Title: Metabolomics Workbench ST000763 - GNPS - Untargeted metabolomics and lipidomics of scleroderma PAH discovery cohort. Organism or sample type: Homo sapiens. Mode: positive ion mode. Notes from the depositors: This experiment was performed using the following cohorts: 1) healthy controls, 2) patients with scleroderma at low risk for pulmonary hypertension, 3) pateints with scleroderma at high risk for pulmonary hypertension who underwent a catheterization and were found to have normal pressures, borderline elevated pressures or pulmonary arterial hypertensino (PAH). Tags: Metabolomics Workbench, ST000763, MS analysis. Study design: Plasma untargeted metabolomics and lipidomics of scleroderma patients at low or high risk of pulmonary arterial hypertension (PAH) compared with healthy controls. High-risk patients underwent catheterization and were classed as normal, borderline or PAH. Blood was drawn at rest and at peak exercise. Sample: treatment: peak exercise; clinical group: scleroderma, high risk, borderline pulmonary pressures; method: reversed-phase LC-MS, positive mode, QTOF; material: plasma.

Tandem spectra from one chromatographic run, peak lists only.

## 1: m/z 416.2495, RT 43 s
{"peak_list": {"398.2042": 27, "296.1210": 20, "295.1198": 12, "282.1418": 57, "281.1387": 32, "147.0654": 13, "136.0842": 93, "135.0809": 150, "134.0688": 16, "133.0650": 29, "129.0549": 15, "120.0893": 628, "119.0861": 999, "118.0734": 12, "117.0701": 21, "115.0547": 10, "108.0893": 20, "107.0860": 38, "92.0585": 11, "91.0552": 27, "69.0357": 14}}

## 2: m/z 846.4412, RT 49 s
{"peak_list": {"846.4420": 137, "432.2383": 254, "415.2114": 999, "397.2021": 21, "295.1178": 18, "281.1392": 71, "135.0811": 29, "119.0862": 97}}

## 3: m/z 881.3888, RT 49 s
{"peak_list": {"881.3782": 282, "821.1713": 22, "540.1439": 14, "513.1986": 12, "467.2592": 12, "467.1847": 999, "467.1246": 13, "466.2320": 35, "465.1895": 19, "453.1679": 149, "439.2109": 20, "438.1890": 12, "437.1981": 40}}

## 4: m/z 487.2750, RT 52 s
{"peak_list": {"470.3124": 149, "451.2941": 110, "400.2608": 103, "380.9771": 134, "319.1292": 62, "135.0770": 80, "119.0901": 157, "102.1262": 52, "100.1108": 86, "100.1066": 52, "90.1128": 49, "89.1179": 358, "88.1130": 999, "73.0787": 91, "59.0727": 170, "59.0638": 682}}

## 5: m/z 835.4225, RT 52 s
{"peak_list": {"835.4191": 659, "453.1712": 10, "437.1936": 278, "421.2188": 999, "421.1619": 44, "420.2188": 22, "420.1876": 18, "419.1811": 17, "375.1607": 10, "287.1485": 21}}

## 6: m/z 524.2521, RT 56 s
{"peak_list": {"524.2570": 155, "507.2246": 74, "451.1644": 999, "433.1531": 54, "395.1011": 344, "387.1926": 53, "377.0914": 59, "339.0399": 24, "331.1309": 123, "321.0253": 14, "275.0699": 11, "175.0154": 16, "165.0291": 14}}

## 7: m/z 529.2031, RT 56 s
{"peak_list": {"529.2095": 458, "512.2316": 14, "473.1476": 999, "469.2003": 10, "468.9420": 13, "417.0824": 72, "409.1735": 114, "409.1566": 27, "371.1783": 12, "102.1327": 10}}

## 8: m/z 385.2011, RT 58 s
{"peak_list": {"385.2042": 122, "367.2246": 12, "367.1875": 32, "327.1677": 11, "324.9458": 15, "256.1218": 13, "251.1281": 488, "235.1352": 50, "171.1126": 19, "151.0740": 15, "135.0824": 16, "133.0646": 999, "119.0834": 32, "105.0707": 72, "103.0586": 11, "102.1265": 16, "88.1132": 20, "59.0626": 38}}

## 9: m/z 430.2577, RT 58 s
{"peak_list": {"430.2592": 999, "413.2716": 17, "413.2255": 35, "413.2007": 150, "395.3523": 11, "385.2077": 17, "385.1942": 64, "345.2388": 21, "279.1262": 87, "263.1284": 18, "251.1285": 345, "225.1932": 9, "149.0950": 28, "145.1006": 10, "134.1081": 10, "133.1030": 54, "133.0652": 316, "129.0539": 16, "120.0912": 20, "119.0887": 37, "105.0697": 17, "102.1314": 27, "88.1137": 687}}

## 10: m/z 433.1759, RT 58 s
{"peak_list": {"433.1750": 94, "416.2158": 999, "415.2164": 25, "414.9344": 14, "282.1438": 88, "281.1366": 47, "147.0642": 20, "136.0849": 64, "135.0799": 95, "133.0645": 36, "120.0899": 192, "119.0861": 303, "117.0720": 11, "108.0890": 19, "107.0874": 24, "83.0517": 11, "69.0340": 14}}

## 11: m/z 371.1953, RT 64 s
{"peak_list": {"371.1979": 839, "354.1837": 39, "353.3037": 27, "326.2885": 25, "315.1325": 15, "308.9644": 15, "288.0978": 18, "268.2605": 69, "259.1918": 28, "237.1474": 26, "221.1550": 27, "203.1433": 29, "185.1320": 79, "173.1278": 16, "170.1081": 14, "159.1111": 16, "157.1018": 56, "145.1005": 32, "142.0888": 15, "133.0650": 28, "129.0540": 33, "119.0834": 26, "111.0466": 35, "102.1278": 15, "102.1175": 17, "88.1134": 55, "84.0893": 17, "59.0629": 999}}

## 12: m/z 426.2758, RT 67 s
{"peak_list": {"426.2748": 999, "409.4143": 41, "409.2215": 183, "339.2346": 55, "339.2086": 18, "288.9366": 34, "282.1004": 17, "188.1170": 47, "187.1120": 55, "160.1258": 76, "159.1203": 25, "159.1143": 38, "133.0647": 175, "119.0792": 66, "102.1268": 49, "100.1223": 20, "100.1116": 55, "88.1133": 608, "83.0824": 18, "60.0863": 31}}

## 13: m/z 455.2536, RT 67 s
{"peak_list": {"455.2523": 999, "414.2688": 28, "397.2291": 12, "395.1544": 49, "393.0515": 24, "88.1158": 19, "59.0631": 322}}

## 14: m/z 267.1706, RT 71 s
{"peak_list": {"225.1244": 165, "225.1011": 83, "211.1113": 307, "184.1807": 331, "184.1445": 50, "184.1082": 100, "166.0838": 83, "155.0493": 423, "133.0634": 170, "101.1094": 74, "98.9835": 999, "84.0824": 135, "80.9729": 50}}

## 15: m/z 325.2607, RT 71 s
{"peak_list": {"325.2637": 341, "308.2694": 104, "308.2599": 87, "308.2447": 69, "307.2944": 69, "238.1521": 237, "226.1872": 89, "224.1249": 222, "224.1034": 133, "224.0711": 89, "223.1224": 59, "223.1067": 207, "208.1704": 757, "196.1859": 83, "182.0485": 80, "181.0602": 160, "180.1727": 265, "166.0950": 51, "133.0959": 205, "128.1137": 89, "127.0869": 156, "119.0587": 86, "100.1184": 99, "88.1138": 999, "84.0801": 72, "81.0732": 53, "59.0648": 76, "55.0582": 44}}

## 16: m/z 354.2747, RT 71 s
{"peak_list": {"354.2709": 583, "337.2785": 494, "337.2451": 220, "337.2076": 55, "337.1715": 330, "312.1971": 476, "310.0183": 53, "309.9661": 53, "271.9445": 99, "267.1768": 49, "253.1579": 190, "252.1681": 142, "211.1103": 130, "175.1323": 119, "118.9255": 98, "103.0742": 243, "102.1259": 30, "88.1137": 999, "87.0449": 56, "84.0853": 110, "59.0545": 69}}

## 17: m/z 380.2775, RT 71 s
{"peak_list": {"363.3187": 177, "363.3016": 68, "363.2642": 128, "363.2300": 184, "345.2755": 116, "345.2047": 67, "338.1776": 49, "293.1916": 61, "279.0984": 82, "261.1623": 87, "260.1571": 43, "259.1562": 86, "256.9654": 194, "254.1600": 43, "251.0469": 57, "215.0908": 39, "195.1236": 352, "187.0875": 37, "187.0766": 37, "185.0804": 37, "154.0893": 56, "149.0236": 33, "131.0257": 61, "129.0161": 36, "127.0897": 61, "102.1292": 999, "97.0661": 35, "88.1128": 119}}

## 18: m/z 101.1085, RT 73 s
{"peak_list": {"101.1092": 999, "84.0881": 184, "60.0477": 64, "59.0629": 455, "56.0623": 35, "55.0553": 31}}

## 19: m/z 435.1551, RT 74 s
{"peak_list": {"435.1565": 999, "418.3364": 35, "418.2145": 47, "417.3433": 47, "352.1893": 194, "352.1608": 59, "351.2044": 43, "314.9371": 41, "267.1537": 28, "254.8968": 18, "198.1230": 40, "165.0270": 15, "156.0903": 21, "127.0843": 19, "84.0824": 21}}

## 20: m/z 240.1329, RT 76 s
{"peak_list": {"240.1356": 999, "223.1148": 71, "198.9515": 17, "198.1591": 15, "198.1458": 22, "198.1259": 75, "198.0922": 80, "195.1206": 23, "180.9770": 49, "180.1163": 16, "171.0758": 12, "164.0764": 25, "163.0748": 15, "158.1537": 14, "157.9743": 35, "157.1001": 14, "156.1094": 29, "156.0764": 22, "153.1003": 33, "149.0242": 38, "139.0864": 23, "138.0629": 13, "127.0866": 541, "114.0318": 29, "111.0583": 25, "88.1134": 30, "85.0406": 236, "84.0840": 45}}

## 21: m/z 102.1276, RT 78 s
{"peak_list": {"102.1296": 999, "74.0985": 13, "60.0845": 296, "60.0478": 317, "59.9011": 6, "58.0686": 13, "57.0740": 7, "53.0054": 7}}

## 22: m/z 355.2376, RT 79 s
{"peak_list": {"338.1583": 493, "337.2129": 55, "297.2275": 154, "255.1310": 285, "254.1663": 142, "254.1427": 190, "234.9097": 228, "175.0120": 79, "127.0855": 67, "102.1308": 181, "102.1246": 90, "89.1193": 56, "88.1162": 56, "59.0629": 999}}

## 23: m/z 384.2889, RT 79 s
{"peak_list": {"384.2858": 468, "367.3783": 78, "367.2945": 39, "367.2525": 58, "331.2596": 74, "326.2915": 110, "325.2844": 156, "325.1936": 73, "297.2296": 184, "297.2133": 35, "297.1941": 18, "288.9356": 52, "282.9833": 51, "269.2388": 17, "255.1214": 114, "234.1215": 70, "227.1310": 92, "175.9122": 40, "143.1026": 24, "133.0635": 47, "109.1041": 21, "102.1346": 31, "100.1167": 41, "95.0894": 50, "88.1136": 999, "88.0745": 29, "84.0809": 28, "59.0638": 70}}

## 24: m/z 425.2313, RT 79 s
{"peak_list": {"425.2321": 838, "408.3443": 48, "407.2683": 72, "342.1775": 44, "338.2089": 66, "291.1563": 658, "275.1662": 39, "249.1148": 47, "244.9217": 37, "240.1507": 396, "239.1494": 83, "233.1145": 459, "196.1317": 33, "177.1271": 87, "151.0734": 73, "141.0946": 232, "135.0941": 41, "135.0786": 202, "133.0631": 999, "119.0881": 26, "107.0842": 37, "105.0768": 37, "101.1152": 108, "99.0439": 59, "88.1139": 72, "85.0295": 66, "84.0889": 44, "59.0629": 89}}

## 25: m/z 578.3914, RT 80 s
{"peak_list": {"578.3920": 153, "520.3394": 999, "502.3309": 65, "451.1639": 11, "184.0735": 110, "104.1081": 25}}

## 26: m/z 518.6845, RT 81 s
{"peak_list": {"500.3863": 107, "456.1873": 102, "88.1136": 999}}

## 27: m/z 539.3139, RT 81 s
{"peak_list": {"539.3123": 999, "522.4065": 12, "521.4258": 21, "509.7769": 85, "504.4037": 23, "503.4066": 9, "502.3615": 17, "502.3288": 130, "502.3049": 6, "502.2610": 23, "479.3160": 11, "455.2021": 8, "455.1783": 62, "443.1802": 5, "407.3174": 26, "391.3502": 15, "337.2718": 40, "319.1939": 23, "236.9895": 12, "224.1670": 15, "223.1770": 19, "184.0716": 14, "162.9441": 10, "136.9317": 12, "125.1042": 12, "104.1089": 79, "86.0967": 24}}

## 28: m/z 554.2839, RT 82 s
{"peak_list": {"554.2866": 843, "542.3226": 77, "537.4460": 22, "537.4166": 114, "519.4025": 180, "507.2418": 11, "501.3991": 68, "494.3381": 42, "465.3580": 10, "455.2322": 10, "453.1539": 30, "413.3040": 29, "413.2671": 999, "354.2960": 27, "221.1448": 35, "187.0999": 26, "177.1145": 28, "171.1117": 18, "159.1247": 24, "145.1059": 59, "131.0861": 22, "103.0387": 19, "91.0596": 13}}

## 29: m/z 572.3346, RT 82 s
{"peak_list": {"572.3338": 999, "555.4365": 22, "555.4116": 17, "555.3350": 17, "542.3348": 22, "537.3969": 22, "513.2466": 11, "295.2326": 12, "295.2151": 8, "239.1700": 11, "185.0822": 24, "184.0726": 329, "104.1088": 10, "102.1292": 8, "88.1138": 23, "86.0945": 9}}

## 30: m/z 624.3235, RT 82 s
{"peak_list": {"624.3172": 999, "589.4378": 34, "566.3047": 25, "564.2971": 200, "564.2675": 17, "542.3173": 908, "521.2061": 36, "503.1848": 105, "488.1630": 16, "483.2799": 16, "483.2487": 431, "461.2079": 301, "262.0814": 42, "104.1068": 41}}
